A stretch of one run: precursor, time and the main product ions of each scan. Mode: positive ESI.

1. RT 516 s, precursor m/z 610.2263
69.034 <29>; 73.047 <23>; 125.023 <125>; 164.070 <125>; 166.050 <17>; 181.049 <538>; 181.086 <109>; 215.069 <999>; 216.074 <71>; 231.088 <32>; 232.096 <20>; 233.080 <973>; 234.084 <77>; 239.094 <23>; 260.128 <30>; 285.008 <29>; 306.327 <19>; 344.147 <623>; 345.150 <35>; 346.129 <22>; 355.066 <29>; 360.026 <17>; 412.171 <26>; 538.181 <20>

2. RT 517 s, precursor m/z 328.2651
51.046 <17>; 71.086 <24>; 75.027 <999>; 76.026 <18>; 83.086 <23>; 91.054 <21>; 93.037 <295>; 95.086 <32>; 98.984 <663>; 109.101 <22>; 117.073 <154>; 125.096 <19>; 143.084 <21>; 157.101 <32>; 157.122 <28>; 160.819 <23>; 174.990 <20>; 215.936 <18>; 242.229 <22>; 268.120 <105>; 280.045 <24>; 283.144 <32>; 286.219 <88>; 287.225 <29>; 298.130 <164>; 299.090 <45>; 300.094 <69>; 304.228 <156>; 311.138 <95>

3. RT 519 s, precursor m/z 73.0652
55.055 <126>; 56.050 <164>; 64.661 <118>; 73.065 <999>

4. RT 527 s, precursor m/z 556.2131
125.023 <109>; 181.049 <39>; 195.101 <125>; 196.104 <17>; 220.132 <29>; 223.059 <999>; 224.063 <73>; 230.080 <106>; 231.084 <20>; 236.127 <86>; 237.130 <18>; 264.122 <50>; 265.126 <11>; 299.090 <25>; 327.084 <18>; 424.174 <70>; 425.178 <29>

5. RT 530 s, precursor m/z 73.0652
55.420 <59>; 56.050 <156>; 57.071 <83>; 57.323 <67>; 62.885 <61>; 64.034 <62>; 67.686 <68>; 73.065 <999>

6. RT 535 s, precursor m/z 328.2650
69.034 <49>; 75.026 <620>; 76.026 <14>; 93.037 <183>; 95.050 <35>; 95.086 <18>; 98.984 <222>; 117.073 <145>; 121.101 <29>; 133.101 <47>; 145.101 <18>; 149.059 <29>; 165.054 <277>; 167.070 <73>; 173.132 <63>; 175.099 <18>; 181.049 <110>; 187.148 <61>; 199.148 <15>; 217.049 <32>; 219.064 <204>; 239.180 <18>; 241.097 <81>; 242.105 <17>; 251.118 <47>; 255.174 <17>; 257.190 <47>; 267.114 <32>; 279.113 <36>; 282.100 <15>; 283.143 <155>; 286.217 <66>; 296.114 <69>; 304.229 <102>; 311.138 <999>; 311.234 <82>

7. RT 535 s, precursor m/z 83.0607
52.980 <372>; 55.055 <999>; 56.050 <579>; 72.915 <477>; 83.061 <801>

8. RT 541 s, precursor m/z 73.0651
55.217 <92>; 58.562 <111>; 62.614 <109>; 73.065 <999>

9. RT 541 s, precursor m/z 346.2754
57.071 <11>; 75.027 <999>; 76.026 <30>; 76.030 <13>; 93.037 <326>; 98.984 <11>; 117.073 <232>; 130.065 <13>; 165.054 <61>; 209.044 <489>; 230.211 <42>; 242.229 <44>; 260.240 <32>; 286.219 <431>; 287.221 <72>; 296.062 <11>; 304.229 <660>; 305.232 <106>

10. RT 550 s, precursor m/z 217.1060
55.055 <28>; 64.023 <30>; 67.055 <35>; 69.070 <608>; 83.049 <176>; 83.086 <50>; 89.060 <49>; 97.101 <57>; 100.942 <33>; 101.060 <68>; 105.070 <46>; 107.086 <41>; 111.044 <504>; 111.117 <312>; 129.055 <48>; 131.070 <36>; 143.085 <34>; 155.070 <999>; 156.073 <62>; 161.096 <67>; 173.080 <821>; 198.856 <35>; 199.095 <65>; 199.148 <69>; 217.104 <991>

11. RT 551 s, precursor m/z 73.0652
50.638 <248>; 52.232 <167>; 54.089 <180>; 56.137 <168>; 56.631 <210>; 65.478 <222>; 73.065 <999>

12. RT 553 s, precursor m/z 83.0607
55.055 <999>; 56.050 <216>; 80.017 <249>; 83.061 <568>

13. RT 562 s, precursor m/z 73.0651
73.029 <233>; 73.065 <999>

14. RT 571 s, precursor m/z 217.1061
55.055 <62>; 63.887 <23>; 67.055 <42>; 69.070 <488>; 80.067 <25>; 83.050 <164>; 89.060 <110>; 95.086 <38>; 97.101 <32>; 101.060 <62>; 107.086 <105>; 111.044 <464>; 111.117 <225>; 119.085 <37>; 125.096 <110>; 129.055 <48>; 155.070 <762>; 157.100 <28>; 173.080 <783>; 174.082 <28>; 189.164 <134>; 199.096 <58>; 217.105 <999>

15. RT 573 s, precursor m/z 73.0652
52.398 <100>; 54.046 <136>; 54.209 <108>; 56.050 <250>; 56.541 <98>; 57.034 <131>; 58.522 <146>; 73.065 <999>

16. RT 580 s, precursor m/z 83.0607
55.055 <606>; 56.050 <816>; 60.045 <324>; 83.061 <999>

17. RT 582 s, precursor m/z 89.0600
64.052 <50>; 72.045 <999>; 72.081 <228>; 83.004 <52>

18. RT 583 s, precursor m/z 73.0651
51.495 <179>; 56.050 <214>; 73.065 <999>

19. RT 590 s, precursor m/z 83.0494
55.055 <999>; 56.050 <429>; 72.918 <199>; 83.050 <556>

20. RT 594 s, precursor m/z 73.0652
62.486 <119>; 62.986 <115>; 73.065 <999>

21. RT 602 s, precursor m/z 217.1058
69.070 <310>; 83.050 <131>; 89.060 <46>; 101.060 <52>; 111.044 <294>; 111.117 <117>; 119.086 <45>; 155.070 <600>; 173.080 <546>; 217.105 <999>

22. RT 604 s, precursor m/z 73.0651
50.057 <127>; 59.944 <125>; 62.689 <132>; 66.385 <140>; 73.065 <999>

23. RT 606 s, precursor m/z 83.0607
55.055 <309>; 56.050 <487>; 83.061 <999>

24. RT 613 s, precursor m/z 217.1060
55.055 <48>; 69.070 <368>; 75.050 <30>; 83.050 <154>; 89.060 <36>; 101.060 <78>; 111.044 <365>; 111.117 <203>; 112.956 <36>; 125.001 <40>; 129.054 <65>; 135.080 <40>; 148.807 <41>; 155.070 <841>; 173.080 <846>; 186.033 <41>; 217.105 <999>

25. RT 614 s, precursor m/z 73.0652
50.567 <127>; 56.050 <138>; 56.520 <119>; 59.490 <118>; 59.638 <138>; 61.824 <117>; 73.065 <999>

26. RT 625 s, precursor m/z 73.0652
50.692 <191>; 51.042 <215>; 52.448 <193>; 54.534 <203>; 56.050 <261>; 67.618 <224>; 73.065 <999>

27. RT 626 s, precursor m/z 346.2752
57.071 <13>; 71.086 <13>; 75.027 <999>; 76.026 <27>; 76.030 <14>; 93.037 <329>; 117.073 <210>; 230.211 <44>; 242.229 <54>; 260.240 <26>; 286.219 <396>; 287.220 <48>; 304.229 <583>; 305.232 <82>

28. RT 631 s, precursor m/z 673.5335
75.026 <999>; 76.026 <20>; 93.037 <243>; 117.073 <356>; 269.029 <18>; 286.219 <140>; 304.228 <239>; 328.265 <106>; 408.725 <22>; 549.506 <21>

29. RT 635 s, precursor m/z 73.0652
51.499 <172>; 55.754 <166>; 56.050 <203>; 57.621 <176>; 58.241 <155>; 60.262 <164>; 73.065 <999>

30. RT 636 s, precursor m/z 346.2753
57.071 <12>; 71.086 <12>; 75.026 <999>; 76.026 <29>; 76.030 <14>; 93.037 <318>; 117.073 <233>; 230.211 <48>; 242.229 <48>; 260.239 <26>; 286.218 <441>; 287.221 <59>; 304.229 <629>; 305.232 <89>

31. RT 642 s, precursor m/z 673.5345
75.027 <999>; 76.026 <19>; 93.037 <247>; 113.935 <10>; 117.073 <375>; 137.025 <10>; 149.044 <10>; 189.123 <11>; 276.215 <11>; 286.219 <132>; 304.229 <214>; 305.232 <14>; 328.265 <101>; 360.236 <17>; 512.519 <11>; 537.086 <11>

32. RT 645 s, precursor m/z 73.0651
51.496 <360>; 73.065 <999>

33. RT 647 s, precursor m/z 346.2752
57.071 <12>; 71.086 <10>; 75.027 <999>; 76.026 <34>; 76.030 <12>; 77.006 <12>; 93.037 <256>; 117.073 <203>; 230.211 <39>; 242.229 <41>; 260.240 <26>; 286.219 <466>; 287.221 <69>; 304.229 <535>; 305.232 <78>

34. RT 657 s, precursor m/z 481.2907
63.944 <41>; 63.948 <35>; 256.814 <55>; 263.051 <50>; 355.222 <707>; 356.227 <83>; 481.291 <999>

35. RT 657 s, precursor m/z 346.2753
57.071 <12>; 71.086 <11>; 75.027 <999>; 76.026 <31>; 76.030 <10>; 93.037 <291>; 117.073 <221>; 230.211 <50>; 242.229 <45>; 260.240 <21>; 286.219 <441>; 287.221 <64>; 304.229 <582>; 305.232 <83>

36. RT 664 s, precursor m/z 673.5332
75.027 <999>; 76.026 <13>; 83.068 <10>; 90.021 <12>; 93.037 <299>; 117.073 <420>; 180.187 <10>; 250.744 <13>; 267.122 <56>; 286.219 <111>; 304.229 <230>; 304.364 <12>; 305.232 <19>; 323.185 <45>; 328.264 <104>; 329.267 <18>; 360.236 <39>; 415.177 <12>; 508.206 <12>; 564.710 <12>; 587.252 <15>

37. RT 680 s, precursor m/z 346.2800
75.027 <999>; 76.026 <26>; 93.037 <303>; 117.073 <319>; 230.211 <60>; 242.229 <33>; 260.240 <22>; 286.219 <550>; 287.221 <91>; 304.229 <773>; 305.232 <122>

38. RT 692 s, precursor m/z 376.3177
57.070 <34>; 67.055 <45>; 69.071 <88>; 72.917 <36>; 83.086 <37>; 95.086 <52>; 109.101 <45>; 157.101 <44>; 249.164 <87>; 250.169 <49>; 251.177 <58>; 340.292 <59>; 341.054 <76>; 359.067 <39>; 376.316 <999>

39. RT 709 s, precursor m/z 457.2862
113.935 <49>; 148.806 <47>; 254.320 <55>; 312.815 <55>; 315.230 <61>; 345.158 <365>; 401.224 <999>; 402.228 <109>; 429.237 <55>; 455.742 <64>

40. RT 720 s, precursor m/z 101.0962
58.066 <338>; 59.061 <999>; 59.074 <216>; 90.029 <141>

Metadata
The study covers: Bacteria, Fungi
Acquired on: Q Exactive Plus
Setting: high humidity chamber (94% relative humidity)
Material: building material coupon swab
Title: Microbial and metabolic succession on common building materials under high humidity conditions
